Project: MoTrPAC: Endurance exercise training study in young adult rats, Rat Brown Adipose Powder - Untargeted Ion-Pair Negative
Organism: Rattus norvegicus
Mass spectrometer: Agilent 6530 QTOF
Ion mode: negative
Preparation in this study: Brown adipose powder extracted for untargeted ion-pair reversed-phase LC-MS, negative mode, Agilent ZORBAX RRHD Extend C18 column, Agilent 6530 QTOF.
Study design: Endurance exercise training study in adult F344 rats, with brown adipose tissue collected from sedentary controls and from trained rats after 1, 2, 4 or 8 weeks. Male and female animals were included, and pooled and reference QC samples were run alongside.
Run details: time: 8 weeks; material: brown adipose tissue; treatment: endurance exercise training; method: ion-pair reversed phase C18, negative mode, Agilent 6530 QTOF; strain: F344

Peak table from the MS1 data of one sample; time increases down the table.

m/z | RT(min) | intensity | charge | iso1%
443.000 | 13.55 | 2.1e3 | - | -
663.030 | 13.57 | 7.0e3 | - | -
693.036 | 13.57 | 6.0e3 | - | -
583.020 | 13.57 | 4.6e3 | - | -
685.031 | 13.57 | 4.3e3 | - | -
571.014 | 13.57 | 3.6e3 | - | -
646.036 | 13.57 | 3.5e3 | - | -
648.036 | 13.57 | 3.4e3 | - | -
688.040 | 13.57 | 3.1e3 | - | -
800.057 | 13.57 | 2.9e3 | - | -
622.045 | 13.57 | 2.8e3 | - | -
762.049 | 13.57 | 2.8e3 | - | -
806.051 | 13.57 | 2.7e3 | - | -
782.053 | 13.57 | 2.6e3 | - | -
798.055 | 13.57 | 2.6e3 | - | -
416.277 | 13.57 | 2.4e3 | - | -
479.005 | 13.57 | 2.3e3 | - | -
794.056 | 13.57 | 2.3e3 | - | -
830.060 | 13.57 | 2.2e3 | - | -
617.088 | 13.59 | 1.0e4 | - | -
733.040 | 13.59 | 6.5e3 | - | -
785.047 | 13.59 | 4.5e3 | - | -
529.012 | 13.59 | 3.5e3 | - | -
614.028 | 13.59 | 3.5e3 | - | -
724.047 | 13.59 | 3.3e3 | - | -
658.041 | 13.59 | 3.2e3 | - | -
632.029 | 13.59 | 3.2e3 | - | -
738.047 | 13.59 | 3.0e3 | - | -
835.061 | 13.59 | 2.7e3 | - | -
804.055 | 13.59 | 2.5e3 | - | -
499.007 | 13.59 | 2.4e3 | - | -
816.053 | 13.59 | 2.3e3 | - | -
854.061 | 13.59 | 2.2e3 | - | -
532.112 | 13.60 | 1.2e4 | 1 | 29
787.047 | 13.60 | 9.7e3 | 1 | 35
702.064 | 13.60 | 8.4e3 | - | -
605.015 | 13.60 | 5.6e3 | - | -
719.038 | 13.60 | 5.2e3 | 1 | 59
765.046 | 13.60 | 4.9e3 | - | -
575.018 | 13.60 | 4.5e3 | 1 | 49
957.006 | 13.60 | 4.2e3 | - | -
728.042 | 13.60 | 4.0e3 | - | -
807.050 | 13.60 | 3.8e3 | - | -
690.044 | 13.60 | 3.6e3 | - | -
678.044 | 13.60 | 3.1e3 | - | -
698.042 | 13.60 | 3.0e3 | - | -
680.045 | 13.60 | 2.9e3 | - | -
750.056 | 13.60 | 2.8e3 | - | -
1041.979 | 13.60 | 2.8e3 | - | -
436.998 | 13.60 | 2.7e3 | - | -
718.050 | 13.60 | 2.7e3 | - | -
784.056 | 13.60 | 2.7e3 | - | -
487.002 | 13.60 | 2.6e3 | - | -
1126.958 | 13.60 | 2.5e3 | - | -
857.066 | 13.60 | 2.4e3 | 1 | 77
776.051 | 13.60 | 2.4e3 | - | -
796.052 | 13.60 | 2.4e3 | - | -
818.059 | 13.60 | 2.3e3 | - | -
681.031 | 13.62 | 5.4e3 | 1 | 59
748.052 | 13.62 | 3.3e3 | - | -
760.050 | 13.62 | 3.1e3 | - | -
730.047 | 13.62 | 3.1e3 | - | -
764.051 | 13.62 | 2.7e3 | - | -
602.020 | 13.62 | 2.5e3 | - | -
588.025 | 13.62 | 2.5e3 | - | -
820.063 | 13.62 | 2.3e3 | - | -
664.356 | 13.62 | 2.3e3 | - | -
810.054 | 13.62 | 2.3e3 | - | -
842.059 | 13.62 | 2.1e3 | - | -
699.028 | 13.63 | 4.6e3 | - | -
742.047 | 13.63 | 3.8e3 | - | -
676.043 | 13.63 | 3.6e3 | - | -
547.014 | 13.63 | 3.6e3 | - | -
815.055 | 13.63 | 3.3e3 | - | -
696.042 | 13.63 | 3.3e3 | - | -
684.032 | 13.63 | 3.2e3 | - | -
708.045 | 13.63 | 3.2e3 | - | -
758.048 | 13.63 | 3.2e3 | - | -
780.054 | 13.63 | 2.9e3 | - | -
826.048 | 13.63 | 2.6e3 | - | -
828.060 | 13.63 | 2.2e3 | - | -
863.064 | 13.63 | 2.2e3 | 1 | 69
1193.072 | 13.63 | 2.2e3 | - | -
422.328 | 13.65 | 5.8e3 | - | -
621.024 | 13.65 | 4.0e3 | - | -
791.049 | 13.65 | 3.9e3 | - | -
664.034 | 13.65 | 3.8e3 | - | -
938.141 | 13.65 | 3.2e3 | - | -
744.048 | 13.65 | 3.1e3 | - | -
712.038 | 13.65 | 3.1e3 | - | -
683.209 | 13.65 | 3.0e3 | - | -
756.049 | 13.65 | 2.9e3 | - | -
754.053 | 13.65 | 2.9e3 | - | -
774.051 | 13.65 | 2.9e3 | - | -
473.268 | 13.65 | 2.8e3 | - | -
425.302 | 13.65 | 2.7e3 | - | -
630.029 | 13.65 | 2.6e3 | - | -
832.063 | 13.65 | 2.2e3 | - | -
848.066 | 13.65 | 2.1e3 | - | -
483.003 | 13.65 | 2.1e3 | - | -
231.944 | 13.67 | 6.0e3 | - | -
715.036 | 13.67 | 5.8e3 | 1 | 54
657.029 | 13.67 | 4.2e3 | - | -
597.019 | 13.67 | 4.2e3 | - | -
430.292 | 13.67 | 3.6e3 | - | -
722.046 | 13.67 | 3.1e3 | - | -
511.009 | 13.67 | 2.8e3 | - | -
668.029 | 13.67 | 2.8e3 | - | -
650.036 | 13.67 | 2.8e3 | - | -
750.044 | 13.67 | 2.4e3 | - | -
362.159 | 13.68 | 8.2e3 | - | -
359.185 | 13.68 | 4.9e3 | - | -
634.024 | 13.68 | 3.3e3 | - | -
766.052 | 13.68 | 3.2e3 | - | -
640.043 | 13.68 | 3.0e3 | - | -
790.051 | 13.68 | 2.6e3 | - | -
808.056 | 13.68 | 2.5e3 | - | -
566.020 | 13.68 | 2.3e3 | - | -
475.000 | 13.68 | 2.2e3 | - | -
911.763 | 13.70 | 1.1e4 | - | -
996.741 | 13.70 | 9.7e3 | - | -
1081.718 | 13.70 | 8.5e3 | - | -
1166.696 | 13.70 | 7.6e3 | - | -
569.016 | 13.70 | 4.0e3 | - | -
653.025 | 13.70 | 3.7e3 | - | -
720.037 | 13.70 | 3.3e3 | - | -
459.091 | 13.70 | 3.1e3 | - | -
734.048 | 13.70 | 2.8e3 | - | -
859.057 | 13.70 | 2.2e3 | - | -
573.009 | 13.72 | 4.4e3 | - | -
953.043 | 13.72 | 4.4e3 | - | -
625.021 | 13.72 | 3.6e3 | - | -
726.042 | 13.72 | 3.4e3 | - | -
746.045 | 13.72 | 3.3e3 | - | -
696.032 | 13.72 | 3.1e3 | - | -
694.042 | 13.72 | 3.0e3 | - | -
662.032 | 13.72 | 3.0e3 | - | -
824.058 | 13.72 | 2.8e3 | - | -
802.054 | 13.72 | 2.4e3 | - | -
702.037 | 13.73 | 3.4e3 | - | -
772.052 | 13.73 | 3.0e3 | - | -
758.051 | 13.73 | 2.8e3 | - | -
786.055 | 13.73 | 2.8e3 | - | -
834.056 | 13.73 | 2.5e3 | - | -
598.021 | 13.73 | 2.5e3 | - | -
559.011 | 13.73 | 2.5e3 | - | -
812.040 | 13.73 | 2.3e3 | - | -
705.032 | 13.75 | 4.1e3 | - | -
567.010 | 13.75 | 3.7e3 | - | -
731.030 | 13.75 | 3.6e3 | - | -
714.038 | 13.75 | 3.2e3 | - | -
533.007 | 13.75 | 3.2e3 | - | -
740.045 | 13.75 | 3.0e3 | - | -
796.042 | 13.75 | 2.9e3 | - | -
561.011 | 13.75 | 2.6e3 | - | -
557.011 | 13.75 | 2.6e3 | - | -
816.064 | 13.75 | 2.2e3 | - | -
621.361 | 13.77 | 6.3e3 | 1 | 33
445.302 | 13.77 | 3.4e3 | - | -
807.053 | 13.77 | 2.5e3 | - | -
690.038 | 13.77 | 2.5e3 | - | -
750.054 | 13.77 | 2.4e3 | - | -
316.151 | 13.77 | 2.1e3 | - | -
525.342 | 13.78 | 8.6e3 | 1 | 25
515.314 | 13.78 | 8.6e3 | 1 | 32
796.495 | 13.78 | 6.6e3 | 1 | 41
141.017 | 13.78 | 6.3e3 | - | -
782.479 | 13.78 | 5.6e3 | 1 | 44
599.014 | 13.78 | 3.9e3 | - | -
63.993 | 13.78 | 3.4e3 | - | -
62.989 | 13.78 | 3.4e3 | - | -
783.062 | 13.78 | 3.1e3 | - | -
712.412 | 13.78 | 2.8e3 | - | -
567.389 | 13.78 | 2.5e3 | - | -
804.525 | 13.78 | 2.4e3 | - | -
352.245 | 13.78 | 2.3e3 | - | -
650.018 | 13.78 | 2.3e3 | - | -
836.055 | 13.78 | 2.1e3 | - | -
365.164 | 13.80 | 1.1e4 | 1 | 19
280.159 | 13.80 | 3.6e3 | - | -
632.020 | 13.80 | 3.0e3 | - | -
642.034 | 13.80 | 2.5e3 | - | -
716.051 | 13.80 | 2.5e3 | - | -
510.267 | 13.82 | 2.7e3 | - | -
391.289 | 13.82 | 2.6e3 | - | -
964.268 | 13.82 | 2.6e3 | - | -
868.064 | 13.83 | 5.1e3 | - | -
558.326 | 13.83 | 3.6e3 | - | -
758.046 | 13.83 | 2.3e3 | - | -
581.013 | 13.83 | 2.2e3 | - | -
601.017 | 13.85 | 2.4e3 | - | -
740.046 | 13.85 | 2.4e3 | - | -
820.056 | 13.85 | 2.2e3 | - | -
780.046 | 13.85 | 2.1e3 | - | -
496.304 | 13.87 | 7.0e3 | 1 | 29
583.010 | 13.87 | 2.9e3 | - | -
766.061 | 13.87 | 2.3e3 | - | -
569.010 | 13.87 | 2.1e3 | - | -
287.121 | 13.88 | 8.9e3 | - | -
514.359 | 13.88 | 3.5e3 | - | -
512.999 | 13.88 | 2.4e3 | - | -
472.256 | 13.90 | 2.7e3 | - | -
685.020 | 13.90 | 2.5e3 | - | -
667.014 | 13.90 | 2.4e3 | - | -
996.739 | 13.92 | 1.1e4 | - | -
911.762 | 13.92 | 1.1e4 | - | -
475.284 | 13.92 | 4.5e3 | - | -
426.260 | 13.92 | 4.0e3 | - | -
499.286 | 13.93 | 5.8e3 | - | -
911.003 | 13.93 | 2.3e3 | - | -
413.196 | 13.93 | 2.3e3 | - | -
498.290 | 13.97 | 6.0e3 | - | -
1123.002 | 13.97 | 4.0e3 | - | -
1170.067 | 13.97 | 2.8e3 | - | -
1141.054 | 13.97 | 2.4e3 | - | -
1103.046 | 13.97 | 2.2e3 | - | -
411.249 | 13.98 | 1.1e4 | - | -
473.218 | 13.98 | 9.9e3 | 1 | 41
468.257 | 13.98 | 4.0e3 | - | -
484.277 | 13.98 | 2.6e3 | - | -
1167.052 | 13.98 | 2.6e3 | - | -
1161.052 | 13.98 | 2.5e3 | - | -
1191.059 | 13.98 | 2.3e3 | - | -
1079.049 | 13.98 | 2.2e3 | - | -
1195.058 | 13.98 | 2.1e3 | - | -
1149.054 | 14.00 | 2.9e3 | - | -
1131.053 | 14.00 | 2.5e3 | - | -
572.311 | 14.00 | 2.4e3 | - | -
1155.055 | 14.00 | 2.4e3 | - | -
1089.044 | 14.00 | 2.3e3 | - | -
1193.066 | 14.00 | 2.3e3 | - | -
1137.055 | 14.00 | 2.2e3 | - | -
1087.058 | 14.00 | 2.2e3 | - | -
1083.050 | 14.00 | 2.1e3 | - | -
1175.056 | 14.02 | 2.4e3 | 1 | 56
115.916 | 14.07 | 3.0e3 | - | -
497.145 | 14.07 | 2.8e3 | - | -
391.271 | 14.07 | 2.5e3 | - | -
1122.972 | 14.10 | 4.6e3 | - | -
472.239 | 14.10 | 2.7e3 | - | -
1024.989 | 14.10 | 2.6e3 | - | -
143.986 | 14.10 | 2.5e3 | - | -
467.264 | 14.10 | 2.4e3 | - | -
1046.014 | 14.10 | 2.3e3 | - | -
1166.032 | 14.10 | 2.3e3 | - | -
131.940 | 14.10 | 2.2e3 | - | -
512.263 | 14.12 | 1.0e4 | - | -
1135.013 | 14.12 | 3.9e3 | - | -
1125.007 | 14.12 | 3.7e3 | - | -
980.992 | 14.12 | 3.6e3 | - | -
1082.996 | 14.12 | 3.3e3 | - | -
1159.010 | 14.12 | 3.0e3 | - | -
449.266 | 14.12 | 2.7e3 | - | -
446.294 | 14.12 | 2.6e3 | - | -
1108.027 | 14.12 | 2.4e3 | - | -
874.136 | 14.12 | 2.2e3 | - | -
992.008 | 14.12 | 2.1e3 | - | -
251.122 | 14.13 | 6.8e3 | - | -
1147.000 | 14.13 | 3.7e3 | - | -
1177.011 | 14.13 | 2.8e3 | - | -
619.214 | 14.13 | 2.3e3 | - | -
535.245 | 14.13 | 2.1e3 | - | -
316.906 | 14.15 | 7.0e3 | - | -
471.241 | 14.15 | 6.1e3 | - | -
1131.001 | 14.15 | 3.9e3 | - | -
1175.000 | 14.15 | 3.3e3 | - | -
1164.999 | 14.15 | 3.1e3 | - | -
1116.025 | 14.15 | 2.5e3 | - | -
990.993 | 14.15 | 2.4e3 | - | -
62.985 | 14.15 | 2.2e3 | - | -
484.255 | 14.17 | 4.9e3 | - | -
1104.998 | 14.17 | 3.7e3 | - | -
1094.996 | 14.17 | 3.5e3 | - | -
1168.998 | 14.17 | 3.4e3 | - | -
1172.999 | 14.17 | 3.2e3 | - | -
1129.010 | 14.17 | 3.2e3 | - | -
1093.002 | 14.17 | 3.1e3 | 1 | 71
1056.994 | 14.17 | 3.0e3 | - | -
1074.992 | 14.17 | 3.0e3 | - | -
1028.996 | 14.17 | 2.9e3 | - | -
1042.997 | 14.17 | 2.8e3 | - | -
1012.989 | 14.17 | 2.4e3 | - | -
1045.007 | 14.17 | 2.2e3 | - | -
996.694 | 14.18 | 1.1e4 | - | -
1190.995 | 14.18 | 3.3e3 | - | -
1016.252 | 14.18 | 3.1e3 | 1 | 62
1050.991 | 14.18 | 2.7e3 | - | -
1022.995 | 14.18 | 2.7e3 | 1 | 78
1075.006 | 14.18 | 2.7e3 | - | -
1010.998 | 14.18 | 2.6e3 | - | -
1016.998 | 14.18 | 2.6e3 | - | -
1039.181 | 14.18 | 2.5e3 | - | -
896.955 | 14.18 | 2.1e3 | - | -
1081.668 | 14.20 | 1.1e4 | - | -
231.934 | 14.20 | 6.9e3 | - | -
1037.986 | 14.20 | 5.3e3 | - | -
1195.007 | 14.20 | 3.8e3 | - | -
1161.001 | 14.20 | 3.7e3 | - | -
1140.997 | 14.20 | 3.5e3 | - | -
1179.003 | 14.20 | 3.4e3 | - | -
1162.999 | 14.20 | 3.4e3 | - | -
1118.997 | 14.20 | 3.4e3 | - | -
1126.999 | 14.20 | 3.3e3 | - | -
1152.998 | 14.20 | 3.2e3 | - | -
1062.994 | 14.20 | 2.9e3 | - | -
1026.990 | 14.20 | 2.8e3 | - | -
1014.989 | 14.20 | 2.8e3 | - | -
1016.011 | 14.20 | 2.4e3 | - | -
564.269 | 14.22 | 7.7e3 | 1 | 30
1156.995 | 14.22 | 3.6e3 | - | -
1171.004 | 14.22 | 3.4e3 | - | -
1124.994 | 14.22 | 3.3e3 | - | -
1154.998 | 14.22 | 3.3e3 | - | -
1068.008 | 14.22 | 3.2e3 | - | -
1096.996 | 14.22 | 3.2e3 | 1 | 98
1088.994 | 14.22 | 3.1e3 | - | -
1052.994 | 14.22 | 3.0e3 | 1 | 103
1109.006 | 14.22 | 2.8e3 | - | -
1034.993 | 14.22 | 2.8e3 | - | -
1014.001 | 14.22 | 2.7e3 | - | -
1006.991 | 14.22 | 2.5e3 | - | -
996.990 | 14.22 | 2.3e3 | - | -
954.996 | 14.22 | 2.3e3 | 1 | 79
1166.640 | 14.23 | 8.2e3 | 1 | 12
553.278 | 14.23 | 7.2e3 | 1 | 39
1138.997 | 14.23 | 4.5e3 | - | -
283.124 | 14.23 | 4.3e3 | - | -
1116.996 | 14.23 | 3.9e3 | - | -
1184.998 | 14.23 | 3.8e3 | - | -
1084.997 | 14.23 | 3.6e3 | - | -
1197.001 | 14.23 | 3.5e3 | - | -
1124.005 | 14.23 | 3.5e3 | - | -
1134.999 | 14.23 | 3.4e3 | - | -
1137.003 | 14.23 | 3.4e3 | - | -
1106.998 | 14.23 | 3.3e3 | - | -
1111.005 | 14.23 | 3.3e3 | - | -
1023.999 | 14.23 | 3.2e3 | - | -
1144.998 | 14.23 | 3.2e3 | - | -
1102.996 | 14.23 | 3.1e3 | - | -
1092.003 | 14.23 | 3.1e3 | - | -
1070.999 | 14.23 | 3.1e3 | - | -
1044.994 | 14.23 | 3.0e3 | - | -
1004.989 | 14.23 | 2.5e3 | - | -
1036.996 | 14.23 | 2.5e3 | - | -
924.982 | 14.23 | 2.2e3 | - | -
390.297 | 14.23 | 2.1e3 | - | -
966.990 | 14.23 | 2.1e3 | - | -
1143.000 | 14.25 | 3.6e3 | - | -
1158.996 | 14.25 | 3.6e3 | - | -
1100.994 | 14.25 | 3.5e3 | - | -
1032.004 | 14.25 | 3.5e3 | - | -
1177.000 | 14.25 | 3.5e3 | - | -
1132.996 | 14.25 | 3.4e3 | - | -
1112.997 | 14.25 | 3.3e3 | 1 | 95
1183.000 | 14.25 | 3.3e3 | - | -
1060.994 | 14.25 | 3.2e3 | - | -
1048.003 | 14.25 | 3.2e3 | 1 | 88
1078.995 | 14.25 | 3.2e3 | - | -
1080.993 | 14.25 | 3.1e3 | - | -
1076.005 | 14.25 | 3.1e3 | - | -
1058.988 | 14.25 | 3.0e3 | - | -
1068.991 | 14.25 | 3.0e3 | - | -
994.991 | 14.25 | 2.8e3 | - | -
1166.013 | 14.25 | 2.8e3 | - | -
415.334 | 14.25 | 2.6e3 | - | -
825.983 | 14.25 | 2.3e3 | - | -
1180.015 | 14.27 | 3.7e3 | - | -
1066.991 | 14.27 | 3.7e3 | - | -
1181.003 | 14.27 | 3.5e3 | - | -
1038.986 | 14.27 | 3.5e3 | - | -
1096.007 | 14.27 | 3.3e3 | - | -
1158.011 | 14.27 | 3.1e3 | - | -
1076.992 | 14.27 | 3.1e3 | - | -
1030.002 | 14.27 | 3.1e3 | - | -
1156.010 | 14.27 | 3.1e3 | - | -
1176.012 | 14.27 | 3.0e3 | - | -
953.999 | 14.27 | 2.9e3 | - | -
1002.991 | 14.27 | 2.8e3 | - | -
516.236 | 14.27 | 2.6e3 | - | -
974.985 | 14.27 | 2.4e3 | - | -
964.980 | 14.27 | 2.3e3 | - | -
990.984 | 14.27 | 2.2e3 | - | -
925.999 | 14.27 | 2.1e3 | - | -
936.003 | 14.27 | 2.1e3 | - | -
434.268 | 14.28 | 6.1e3 | 1 | 25
1090.994 | 14.28 | 3.5e3 | - | -
1074.005 | 14.28 | 3.4e3 | - | -
1187.001 | 14.28 | 3.3e3 | - | -
1166.999 | 14.28 | 3.2e3 | - | -
1174.013 | 14.28 | 3.1e3 | - | -
992.254 | 14.28 | 3.1e3 | 1 | 45
1086.997 | 14.28 | 3.1e3 | - | -
1020.993 | 14.28 | 3.0e3 | 1 | 91
295.214 | 14.28 | 3.0e3 | - | -
1146.011 | 14.28 | 2.9e3 | - | -
1072.010 | 14.28 | 2.9e3 | - | -
947.998 | 14.28 | 2.6e3 | 1 | 69
988.001 | 14.28 | 2.5e3 | - | -
991.995 | 14.28 | 2.5e3 | 1 | 97
986.987 | 14.28 | 2.4e3 | - | -
